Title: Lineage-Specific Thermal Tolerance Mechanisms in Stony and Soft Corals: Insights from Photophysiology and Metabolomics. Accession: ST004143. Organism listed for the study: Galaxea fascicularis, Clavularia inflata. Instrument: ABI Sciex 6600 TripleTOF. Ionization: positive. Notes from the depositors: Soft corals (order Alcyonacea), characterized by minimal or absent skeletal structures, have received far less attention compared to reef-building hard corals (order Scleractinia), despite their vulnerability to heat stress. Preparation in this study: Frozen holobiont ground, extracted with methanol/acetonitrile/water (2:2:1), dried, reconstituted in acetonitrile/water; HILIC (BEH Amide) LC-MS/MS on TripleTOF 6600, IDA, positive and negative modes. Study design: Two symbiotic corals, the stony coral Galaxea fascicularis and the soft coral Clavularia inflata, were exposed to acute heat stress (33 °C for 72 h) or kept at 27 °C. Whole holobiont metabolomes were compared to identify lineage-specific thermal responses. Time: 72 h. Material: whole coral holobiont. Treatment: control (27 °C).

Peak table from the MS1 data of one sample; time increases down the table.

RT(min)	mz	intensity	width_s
2.84	792.635	1.1e7	5
2.84	426.358	3.6e6	4
2.84	446.327	2.7e6	4
2.84	116.071	1.5e6	13
2.85	684.576	8.9e6	15
2.85	464.214	3.8e6	3
2.85	778.619	3.4e6	9
2.85	168.066	1.6e6	15
2.85	480.332	1.2e6	11
2.86	414.358	1.4e7	3
2.86	636.460	2.6e6	5
2.86	71.717	1.3e6	5
2.86	240.087	1.2e6	4
2.88	188.139	1.3e7	3
2.88	764.603	6.7e6	7
2.88	655.535	3.5e6	17
2.88	412.342	2.5e6	3
2.88	245.113	2.0e6	7
2.88	424.342	2.0e6	3
2.88	572.145	1.5e6	5
2.88	548.394	1.2e6	3
2.89	279.243	1.2e7	4
2.89	656.546	7.4e6	5
2.89	156.150	5.1e6	4
2.89	750.587	2.8e6	5
2.89	591.377	2.4e6	3
2.89	738.587	2.2e6	11
2.89	543.230	1.2e6	15
2.90	138.043	1.4e7	4
2.90	71.606	1.3e7	3
2.90	159.028	7.5e6	4
2.90	71.718	5.4e6	3
2.90	398.326	3.2e6	3
2.90	607.183	3.1e6	6
2.90	71.605	2.3e6	6
2.90	660.447	2.2e6	5
2.90	110.035	1.7e6	4
2.90	273.084	1.6e6	3
2.90	236.018	1.6e6	4
2.90	119.035	1.4e6	4
2.90	178.072	1.2e6	4
2.90	523.161	1.1e6	4
2.91	348.287	1.5e7	3
2.91	736.572	3.3e6	9
2.91	560.359	2.6e6	11
2.91	628.515	2.1e6	4
2.91	642.436	1.9e6	3
2.91	472.193	1.8e6	3
2.91	710.557	1.2e6	21
2.91	293.124	1.2e6	3
2.92	540.219	1.2e7	9
2.92	386.326	1.2e7	3
2.92	531.375	5.8e6	8
2.92	549.220	4.7e6	10
2.92	221.095	4.5e6	5
2.92	804.330	4.1e6	11
2.92	433.182	3.0e6	7
2.92	508.192	2.9e6	9
2.92	642.531	2.7e6	11
2.92	791.317	1.9e6	15
2.92	384.311	1.8e6	3
2.92	522.378	1.5e6	4
2.92	712.571	1.5e6	13
2.92	633.241	1.5e6	17
2.92	647.256	1.5e6	6
2.92	410.233	1.4e6	14
2.92	535.203	1.4e6	15
2.92	654.251	1.2e6	21
2.92	660.252	1.2e6	9
2.92	414.187	1.1e6	7
2.92	224.093	1.1e6	5
2.93	105.070	1.1e7	5
2.93	122.097	3.9e6	5
2.93	365.302	3.5e6	3
2.93	384.176	2.9e6	9
2.93	447.197	2.0e6	5
2.93	400.171	2.0e6	7
2.93	651.250	1.6e6	17
2.93	180.150	1.4e6	3
2.94	86.060	6.0e6	9
2.94	382.281	5.9e6	3
2.94	241.155	3.7e6	3
2.94	500.394	2.4e6	3
2.94	231.098	1.3e6	3
2.95	372.311	1.0e7	3
2.95	356.279	6.4e6	6
2.95	329.134	5.2e6	5
2.95	158.118	5.0e6	3
2.95	180.102	4.1e6	3
2.95	711.070	2.3e6	15
2.95	140.093	1.0e6	16
2.96	174.124	6.0e6	3
2.96	301.216	4.3e6	3
2.96	358.295	2.8e6	4
2.96	482.347	2.2e6	3
2.96	517.361	2.1e6	9
2.96	141.139	1.6e6	7
2.96	370.295	1.5e6	3
2.96	874.071	1.2e6	7
2.96	709.073	1.1e6	13
2.97	474.379	4.3e6	3
2.97	319.227	3.3e6	3
2.97	297.108	1.2e6	6
2.99	377.155	3.0e6	7
2.99	715.063	2.6e6	17
2.99	494.383	1.3e6	3
2.99	472.399	1.0e6	3
2.99	529.216	1.0e6	4
3.00	503.344	9.6e6	7
3.00	368.279	3.3e6	3
3.00	118.065	1.3e6	9
3.01	524.407	1.2e7	3
3.01	604.372	7.9e6	3
3.01	508.376	6.1e6	4
3.01	132.102	5.7e6	3
3.01	561.366	5.3e6	5
3.01	464.215	4.3e6	3
3.01	115.123	4.1e6	6
3.01	140.595	4.1e6	3
3.01	612.374	2.7e6	4
3.01	179.041	1.9e6	14
3.01	338.050	1.8e6	14
3.01	552.061	1.8e6	14
3.01	150.103	1.6e6	24
3.01	712.068	1.6e6	14
3.01	86.096	1.5e6	5
3.01	597.342	1.5e6	4
3.01	177.043	1.3e6	22
3.02	637.368	4.2e6	3
3.02	713.067	3.9e6	16
3.02	146.980	2.3e6	26
3.02	101.035	2.0e6	67
3.02	184.073	2.0e6	5
3.02	717.061	1.7e6	11
3.02	347.194	1.4e6	3
3.02	140.591	1.4e6	5
3.02	336.165	1.3e6	4
3.02	140.845	1.3e6	3
3.02	603.363	1.3e6	4
3.02	554.058	1.3e6	15
3.03	178.134	6.3e6	3
3.03	544.341	2.0e6	2
3.03	553.059	1.6e6	12
3.03	538.372	1.4e6	6
3.04	550.373	3.3e6	3
3.04	344.279	2.6e6	3
3.04	188.128	2.2e6	3
3.04	340.047	2.1e6	12
3.04	873.074	1.5e6	6
3.05	536.358	1.4e7	3
3.05	466.352	1.1e7	3
3.05	464.337	9.8e6	4
3.05	221.095	2.8e6	4
3.05	516.390	2.6e6	3
3.05	102.128	2.6e6	4
3.05	467.314	1.4e6	14
3.05	426.321	1.2e6	3
3.07	480.345	1.5e7	3
3.07	335.183	6.8e6	3
3.07	504.389	2.0e6	3
3.07	462.321	1.3e6	4
3.07	342.264	1.0e6	3
3.08	315.119	7.4e6	4
3.08	493.237	4.6e6	3
3.08	514.374	2.2e6	4
3.08	553.259	2.0e6	5
3.08	283.092	1.7e6	4
3.08	475.227	1.7e6	3
3.09	294.316	4.9e6	3
3.09	312.326	2.0e6	3
3.09	448.319	2.0e6	3
3.09	392.293	1.4e6	3
3.11	488.312	6.7e6	3
3.11	524.276	3.3e6	4
3.11	504.276	1.8e6	4
3.12	510.343	9.5e6	3
3.12	363.140	8.4e6	7
3.12	502.293	4.9e6	3
3.12	144.982	4.1e6	31
3.12	182.031	3.9e6	3
3.12	361.274	2.7e6	3
3.12	512.360	2.5e6	3
3.12	129.066	2.2e6	17
3.12	194.081	1.7e6	27
3.12	186.077	1.5e6	49
3.12	252.904	1.4e6	3
3.12	240.035	1.3e6	3
3.12	113.046	1.2e6	9
3.12	250.907	1.1e6	3
3.12	548.321	1.1e6	5
3.12	167.082	1.0e6	11
3.13	452.314	1.4e7	3
3.13	268.104	6.9e6	7
3.13	141.006	3.8e6	6
3.13	270.156	3.6e6	3
3.13	348.287	1.9e6	3
3.13	143.004	1.6e6	5
3.13	442.353	1.5e6	4
3.13	166.072	1.4e6	9
3.13	305.719	1.3e6	4
